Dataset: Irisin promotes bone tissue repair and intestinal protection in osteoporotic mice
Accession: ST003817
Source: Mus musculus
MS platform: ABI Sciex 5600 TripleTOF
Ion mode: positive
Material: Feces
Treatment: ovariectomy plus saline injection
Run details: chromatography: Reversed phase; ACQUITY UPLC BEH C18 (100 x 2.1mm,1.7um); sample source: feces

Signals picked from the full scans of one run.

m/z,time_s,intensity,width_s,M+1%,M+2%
99.084,10,8.8e5,25,-,-
256.264,21,9.1e5,3,-,-
82.538,32,5.6e6,2,-,-
99.084,32,8.0e5,7,-,-
82.014,33,5.5e6,2,-,-
192.056,34,7.1e5,3,-,-
203.564,35,2.6e6,3,-,-
183.050,35,1.6e6,4,-,-
151.041,35,1.0e6,3,-,-
217.989,35,8.9e5,3,-,-
411.099,35,5.9e5,4,-,-
255.939,35,2.5e6,5,-,-
244.947,35,1.6e6,4,-,-
272.942,35,8.4e5,5,-,-
82.011,36,1.0e6,3,-,-
151.041,37,3.3e6,7,-,-
128.024,37,2.2e6,8,-,-
91.015,37,1.2e6,7,-,-
312.973,37,8.8e5,5,-,-
168.051,37,8.3e5,9,-,-
172.039,37,7.5e5,7,-,-
187.082,37,6.6e5,7,-,-
131.023,37,6.2e5,7,-,-
151.029,37,4.4e6,5,-,-
92.541,37,2.8e6,3,-,-
128.014,37,2.2e6,7,-,-
192.095,37,1.4e6,9,-,-
100.021,37,1.2e6,5,-,-
145.607,37,1.2e6,6,-,-
172.046,37,1.1e6,8,-,-
88.521,37,1.0e6,8,-,-
153.060,37,1.0e6,6,-,-
127.982,37,9.6e5,7,-,-
217.629,37,7.8e5,5,-,-
240.968,38,5.4e6,8,-,-
146.030,38,5.2e6,9,-,-
102.971,38,5.2e6,9,-,-
382.928,38,4.6e6,7,-,-
129.015,38,4.1e6,8,-,-
270.946,38,3.8e6,7,28,-
126.990,38,3.7e6,8,-,-
123.036,38,2.9e6,7,-,-
288.956,38,2.8e6,7,-,-
82.534,38,2.7e6,4,-,-
225.993,38,2.4e6,7,-,-
284.022,38,2.4e6,7,-,-
99.043,38,2.4e6,7,-,-
94.042,38,2.1e6,7,-,-
151.026,38,1.6e6,5,-,-
469.915,38,1.5e6,7,-,-
399.907,38,1.5e6,5,-,-
122.573,38,1.4e6,6,-,-
120.013,38,1.4e6,7,-,-
183.062,38,1.4e6,7,-,-
94.543,38,1.4e6,5,-,-
231.108,38,1.3e6,7,-,-
88.953,38,1.3e6,5,-,-
339.967,38,1.2e6,6,-,-
185.066,38,1.2e6,6,-,-
150.048,38,1.2e6,5,-,-
183.605,38,1.2e6,9,-,-
254.562,38,1.1e6,4,-,-
101.022,38,1.1e6,5,-,-
554.900,38,1.1e6,5,46,-
119.058,38,1.0e6,6,-,-
82.545,38,1.0e6,8,-,-
582.894,38,1.0e6,5,-,-
104.031,38,9.9e5,5,-,-
97.001,38,9.1e5,7,-,-
286.019,38,8.9e5,5,-,-
112.967,38,8.8e5,6,-,-
575.266,38,8.1e5,5,-,-
182.066,38,7.9e5,3,-,-
258.964,38,7.7e5,4,-,-
208.082,39,3.8e6,8,-,-
161.030,39,2.9e6,9,-,-
310.976,39,2.8e6,7,-,-
398.907,39,2.5e6,6,-,-
353.947,39,2.4e6,7,-,-
92.541,39,2.4e6,8,-,-
383.929,39,2.4e6,7,-,-
287.960,39,2.3e6,7,-,-
337.969,39,2.2e6,8,-,-
131.076,39,2.0e6,7,-,-
261.006,39,2.0e6,7,-,-
402.936,39,1.9e6,7,-,-
138.027,39,1.9e6,8,-,-
234.961,39,1.6e6,7,-,-
138.511,39,1.5e6,7,-,-
90.046,39,1.3e6,7,-,-
114.040,39,1.3e6,5,-,-
440.919,39,1.2e6,5,-,-
108.073,39,1.1e6,6,-,-
106.038,39,1.1e6,6,-,-
471.913,39,8.9e5,3,-,-
271.058,39,8.4e5,7,-,-
160.046,39,8.1e5,5,-,-
227.067,39,7.7e5,7,-,-
78.038,39,7.7e5,7,-,-
92.523,39,4.3e6,7,-,-
87.535,39,3.8e6,7,-,-
184.960,39,2.8e6,7,-,-
98.053,39,2.8e6,7,-,-
140.028,39,2.7e6,5,-,-
119.049,39,2.6e6,7,-,-
384.926,39,2.6e6,7,-,-
165.051,39,2.1e6,9,-,-
78.530,39,2.0e6,6,-,-
99.051,39,1.8e6,4,-,-
92.542,39,1.6e6,5,-,-
115.012,39,1.6e6,5,-,-
159.050,39,1.4e6,5,-,-
107.040,39,1.3e6,8,-,-
111.560,39,1.2e6,5,-,-
385.927,39,1.2e6,7,-,-
400.904,39,1.1e6,5,-,-
97.045,39,8.8e5,5,-,-
470.271,39,7.9e5,5,-,-
106.056,39,7.5e5,7,-,-
286.959,40,6.5e6,8,-,-
280.993,40,6.4e6,7,17,-
170.041,40,6.2e6,8,-,-
202.971,40,5.7e6,7,-,-
201.974,40,5.5e6,7,-,-
95.546,40,5.5e6,7,-,-
156.014,40,5.2e6,8,-,-
169.046,40,5.2e6,8,8,-
93.039,40,4.5e6,8,-,-
79.018,40,4.4e6,7,-,-
245.995,40,4.1e6,7,-,-
308.218,40,3.7e6,7,-,-
84.035,40,3.2e6,7,-,-
269.011,40,3.1e6,7,-,-
142.035,40,3.1e6,8,-,-
112.059,40,3.1e6,6,-,-
189.100,40,2.9e6,6,-,-
129.979,40,2.9e6,8,-,-
426.954,40,2.6e6,7,-,-
136.008,40,2.6e6,8,-,-
89.108,40,2.6e6,5,-,-
284.926,40,2.6e6,7,-,-
128.520,40,2.4e6,7,-,-
147.516,40,2.4e6,7,-,-
468.914,40,2.3e6,7,-,-
192.062,40,2.1e6,9,-,-
237.021,40,2.1e6,5,-,-
242.951,40,1.9e6,5,-,-
108.963,40,1.8e6,6,-,-
584.893,40,1.6e6,6,-,-
125.076,40,1.5e6,7,-,-
90.037,40,1.5e6,5,-,-
139.018,40,1.5e6,9,-,-
397.958,40,1.4e6,6,-,-
79.516,40,1.4e6,6,-,-
214.918,40,1.4e6,7,-,-
91.045,40,1.3e6,8,-,-
372.944,40,1.3e6,5,-,-
496.908,40,1.1e6,5,-,-
97.051,40,1.1e6,7,-,-
330.931,40,1.1e6,5,-,-
97.534,40,1.1e6,7,-,-
158.012,40,1.1e6,5,-,-
243.960,40,1.1e6,7,-,-
95.543,40,1.1e6,6,-,-
497.910,40,1.0e6,4,-,-
498.907,40,9.6e5,4,-,-
142.046,40,9.5e5,4,-,-
583.895,40,9.5e5,5,-,-
118.566,40,8.5e5,9,-,-
131.012,40,7.8e5,5,-,-
138.040,40,6.7e5,7,-,-
309.975,41,6.5e6,8,-,-
119.014,41,5.8e6,7,-,-
221.150,41,4.5e6,7,-,-
146.165,41,4.4e6,6,-,-
75.033,41,4.2e6,7,-,-
103.548,41,4.1e6,7,-,-
101.028,41,4.0e6,8,-,-
140.526,41,3.7e6,7,-,-
269.949,41,3.6e6,7,-,-
400.939,41,3.5e6,6,-,-
240.953,41,3.4e6,7,-,-
227.984,41,3.3e6,6,-,-
130.522,41,3.2e6,8,-,-
147.025,41,3.0e6,8,-,-
86.097,41,2.7e6,5,-,-
183.963,41,2.7e6,7,-,-
311.972,41,2.7e6,7,-,-
369.177,41,2.5e6,9,-,-
395.960,41,2.5e6,7,-,-
470.912,41,2.4e6,7,-,-
401.940,41,2.0e6,7,-,-
111.561,41,2.0e6,3,-,-
256.129,41,1.9e6,5,-,-
107.001,41,1.8e6,7,-,-
106.004,41,1.7e6,7,-,-
103.543,41,1.6e6,5,-,-
396.961,41,1.6e6,6,-,-
439.932,41,1.6e6,6,-,-
195.062,41,1.5e6,7,-,-
